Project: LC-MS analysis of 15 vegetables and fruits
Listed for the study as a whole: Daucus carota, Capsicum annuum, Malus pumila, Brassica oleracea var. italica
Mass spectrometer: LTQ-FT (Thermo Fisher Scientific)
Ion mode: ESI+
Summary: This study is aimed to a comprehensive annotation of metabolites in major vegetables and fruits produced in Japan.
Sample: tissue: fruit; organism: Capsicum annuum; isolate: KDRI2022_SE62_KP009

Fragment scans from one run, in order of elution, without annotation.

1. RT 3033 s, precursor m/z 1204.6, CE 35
Strong, 20 to 50%: [1156.7 441.0]
Very strong, over 50%: [1158.7 1124.5 1098.3 1024.7 754.7 658.4]

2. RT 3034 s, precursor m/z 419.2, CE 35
Medium, 5 to 20%: [388.3 378.3 375.3 293.4 282.5 261.2 256.2 249.3 239.3 192.7 170.0 155.1]
Strong, 20 to 50%: [419.3 398.1 383.4 372.1 333.1 330.5 321.1 309.0 308.1 296.0 270.2 182.1 172.8 162.2]
Very strong, over 50%: [401.3 400.1]

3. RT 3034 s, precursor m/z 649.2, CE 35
Medium, 5 to 20%: [605.1 587.1 551.1 479.3 416.4 415.3 306.3 301.4]
Strong, 20 to 50%: [631.4 616.4 602.7 597.2 557.4 484.2 466.2 456.6 451.3 345.3 338.4 331.5 203.1]
Very strong, over 50%: [630.6 600.7 505.5 487.2 486.1 347.0 325.0]

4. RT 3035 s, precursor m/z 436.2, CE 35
Weak, up to 5%: [353.4 267.9]
Medium, 5 to 20%: [436.2 407.6 399.5 381.3 379.5 374.1 338.2 337.3 318.5 313.4 299.1 295.4 291.3 257.1 251.0 243.2 227.0 161.1]
Strong, 20 to 50%: [418.5 392.3 376.2 355.6 256.4]
Very strong, over 50%: [417.9 273.1]

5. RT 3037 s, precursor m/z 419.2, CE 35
Medium, 5 to 20%: [390.9 382.4 359.3 194.0]
Strong, 20 to 50%: [404.3 401.4 375.0 373.3 356.4 355.1 349.7 347.3 338.4 318.2 315.1 295.4 293.4 273.1 264.3 219.2 203.2 153.1]
Very strong, over 50%: [402.3 400.3 329.2 296.1 257.2 256.1]

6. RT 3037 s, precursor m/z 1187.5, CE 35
Medium, 5 to 20%: [1130.7 1041.2 1019.8 948.8]
Strong, 20 to 50%: [1133.3 1007.7 825.3 774.5]
Very strong, over 50%: [1170.1 1154.6 1106.7 1025.0 1015.1 777.1 759.4]

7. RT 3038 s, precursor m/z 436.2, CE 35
Medium, 5 to 20%: [415.4 381.6 355.1 346.6 334.4 324.3 319.4 285.0 283.3 259.2 257.2 227.3 188.0 123.1]
Strong, 20 to 50%: [400.4 359.0 299.5 290.3 276.2 273.8 148.0]
Very strong, over 50%: [428.1 419.3 418.4 417.4 399.5 392.3 329.3]

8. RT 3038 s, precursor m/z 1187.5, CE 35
Medium, 5 to 20%: [1152.4 1041.7 1025.8 990.8 932.3 754.2 635.6 592.5 591.5 391.1 389.3]
Strong, 20 to 50%: [1174.4 1144.0 1133.9 1083.9 1057.4 1042.4 1026.6 1017.5 1002.7 759.4 645.7 573.4 522.3]
Very strong, over 50%: [1170.9 1007.3]

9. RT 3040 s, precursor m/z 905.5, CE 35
Strong, 20 to 50%: [829.3 800.6 758.7 757.6 596.9 455.4 452.6]
Very strong, over 50%: [886.3 681.2 671.3 607.4 304.3]

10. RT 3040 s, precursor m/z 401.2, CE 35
Weak, up to 5%: [354.9 346.5 339.1 329.1 297.0 295.2 225.1 207.1 159.0 157.1 154.9 146.9 126.9]
Medium, 5 to 20%: [315.2 279.2 243.0 219.1 201.1 193.1 175.0 173.0 163.1]
Strong, 20 to 50%: [365.2 347.1 261.1 237.1 195.1]
Very strong, over 50%: [383.2]

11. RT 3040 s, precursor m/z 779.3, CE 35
Medium, 5 to 20%: [718.5 705.2 689.5 606.6 599.2 544.5 306.6 271.4]
Strong, 20 to 50%: [778.9 743.4 734.6 725.2 717.6 698.2 691.5 656.4 617.2 616.5 613.1 593.3 466.9 448.6 433.5 309.0 283.0]
Very strong, over 50%: [760.8 747.4 585.2]

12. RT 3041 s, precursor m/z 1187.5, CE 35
Medium, 5 to 20%: [1169.5 946.4 587.5 401.1]
Strong, 20 to 50%: [1042.0 1040.6 1007.4 996.1]
Very strong, over 50%: [1094.1 433.0]

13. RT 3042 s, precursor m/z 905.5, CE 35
Medium, 5 to 20%: [508.4 271.4]
Strong, 20 to 50%: [858.8 758.6 757.1 671.3 581.3 363.3 307.1]
Very strong, over 50%: [887.5 625.4 306.4]

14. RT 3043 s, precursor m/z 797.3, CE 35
Medium, 5 to 20%: [786.9 780.4 777.9 753.2 718.7 712.4 673.2 660.1 643.8 635.2 628.6 625.3 616.9 597.3 527.5 468.3 445.3 387.3 346.2 333.1 327.3]
Strong, 20 to 50%: [766.2 765.5 764.4 715.3 685.3]
Very strong, over 50%: [779.4 686.1]

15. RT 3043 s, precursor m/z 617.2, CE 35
Medium, 5 to 20%: [576.4 573.3 556.8 547.6 539.4 510.2 471.8 471.1 454.3 436.1 418.1 359.1 333.4 331.2 323.1 308.6 293.1 290.6 275.4 266.2 256.8 237.0 230.5 207.2]
Strong, 20 to 50%: [598.4 453.1 309.4]
Very strong, over 50%: [599.4]

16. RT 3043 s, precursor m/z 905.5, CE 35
Medium, 5 to 20%: [862.1 510.2 430.2]
Strong, 20 to 50%: [888.1 768.7 744.3 636.8 496.6 456.1 268.4]
Very strong, over 50%: [868.5 759.7 671.5]

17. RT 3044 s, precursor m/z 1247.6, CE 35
Strong, 20 to 50%: [1203.6 710.9 605.2]
Very strong, over 50%: [1058.4 986.6 818.6 468.2]

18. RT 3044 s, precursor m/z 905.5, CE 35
Medium, 5 to 20%: [774.9 747.5 655.9 307.1]
Strong, 20 to 50%: [877.6 792.5 671.9 671.3 650.3 560.9 439.9 370.3]
Very strong, over 50%: [829.2 759.6 743.2 625.5]

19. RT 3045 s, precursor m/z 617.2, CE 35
Medium, 5 to 20%: [617.5 587.2 584.4 553.4 515.2 507.3 492.4 480.6 455.4 444.9 440.7 434.8 401.1 366.8 364.9 315.2 297.1 292.6 273.3 272.6 223.1]
Strong, 20 to 50%: [471.1 469.8 454.6 309.1 239.2]
Very strong, over 50%: [600.5 599.1]

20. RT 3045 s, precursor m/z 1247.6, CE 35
Medium, 5 to 20%: [1091.7 1053.5]
Strong, 20 to 50%: [1067.5 1038.6 980.8 936.5 896.8 876.6 810.3]
Very strong, over 50%: [1084.4 926.3 821.4 818.5 776.7 614.4 357.4]

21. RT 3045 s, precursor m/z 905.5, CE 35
Medium, 5 to 20%: [884.6 849.6 846.7 782.1 672.5 640.5 497.2]
Strong, 20 to 50%: [760.6 597.6 353.8 306.1]
Very strong, over 50%: [626.1]

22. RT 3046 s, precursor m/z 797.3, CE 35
Medium, 5 to 20%: [789.5 770.7 737.9 716.6 651.4 590.9 525.5 502.4 470.7 468.1 466.5 417.4 350.8 315.1]
Strong, 20 to 50%: [762.1 759.7 728.2 664.2 635.0 617.1 601.2]
Very strong, over 50%: [779.3 778.3 765.4 764.5 763.9 686.1 685.2]

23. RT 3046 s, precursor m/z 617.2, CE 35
Medium, 5 to 20%: [601.4 582.9 580.6 558.8 555.4 534.1 455.0 451.1 418.8 414.2 411.4 401.2 371.2 312.2 303.3 299.3 256.6 255.0]
Strong, 20 to 50%: [608.3 537.3 470.6 382.5 308.7 273.0]
Very strong, over 50%: [599.1 598.2 586.9 292.7]

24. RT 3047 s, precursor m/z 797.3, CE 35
Weak, up to 5%: [695.5 666.5 651.3 496.5 489.2 480.4 387.0 323.2]
Medium, 5 to 20%: [797.0 778.2 772.5 769.9 765.2 761.5 719.8 709.0 635.1 634.1 632.9 616.6 533.2 468.2 460.0 445.1 346.4]
Strong, 20 to 50%: [779.3 764.5]
Very strong, over 50%: [686.1]

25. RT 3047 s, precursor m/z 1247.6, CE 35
Medium, 5 to 20%: [468.2]
Strong, 20 to 50%: [1232.3 1230.1 1228.5 905.7 836.4 819.1 801.6 786.9]
Very strong, over 50%: [1214.6 1211.6 1203.2 1193.9 1185.2 1133.6 1084.7 938.5 784.8 458.3]

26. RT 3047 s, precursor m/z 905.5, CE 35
Medium, 5 to 20%: [897.7 874.4 862.1 845.5 761.7 758.3 741.9 735.6 688.7 642.8 587.2 573.8 566.8 562.2 539.3 307.4]
Strong, 20 to 50%: [810.1 759.2 744.3 672.2 617.0]
Very strong, over 50%: [626.1]

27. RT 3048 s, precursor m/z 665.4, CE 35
Medium, 5 to 20%: [629.7 622.6 616.6 604.4 563.2 560.5 534.2 506.3 504.3 498.4 466.2 434.2 390.1 375.1 313.2 287.1]
Strong, 20 to 50%: [649.2 648.3 607.1 565.3 514.0 495.5 450.2 389.1 358.3 344.5 280.4]
Very strong, over 50%: [577.2]

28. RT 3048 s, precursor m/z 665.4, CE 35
Medium, 5 to 20%: [639.7 599.1 595.4 571.5 559.4 503.9 502.9 486.4 468.1 466.6 443.3 432.3 422.3 392.9 365.4 327.4 234.3 195.1]
Strong, 20 to 50%: [641.3 637.1 630.3 613.5 540.5 372.5 287.1 268.3]
Very strong, over 50%: [648.2 634.3]

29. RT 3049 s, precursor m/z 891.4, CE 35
Medium, 5 to 20%: [872.5 800.4 769.5 573.4 438.5 437.6]
Strong, 20 to 50%: [873.3 859.6 736.2 729.2 694.3 680.7 492.2 421.5]
Very strong, over 50%: [834.1 711.5 621.4 582.5]

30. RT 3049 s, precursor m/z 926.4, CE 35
Medium, 5 to 20%: [669.1 593.2 314.6]
Strong, 20 to 50%: [882.4 880.2 787.5 678.6 655.3 619.6 588.1 511.1 265.1]
Very strong, over 50%: [908.4 771.2 765.8 762.4 746.6 624.5 293.4]
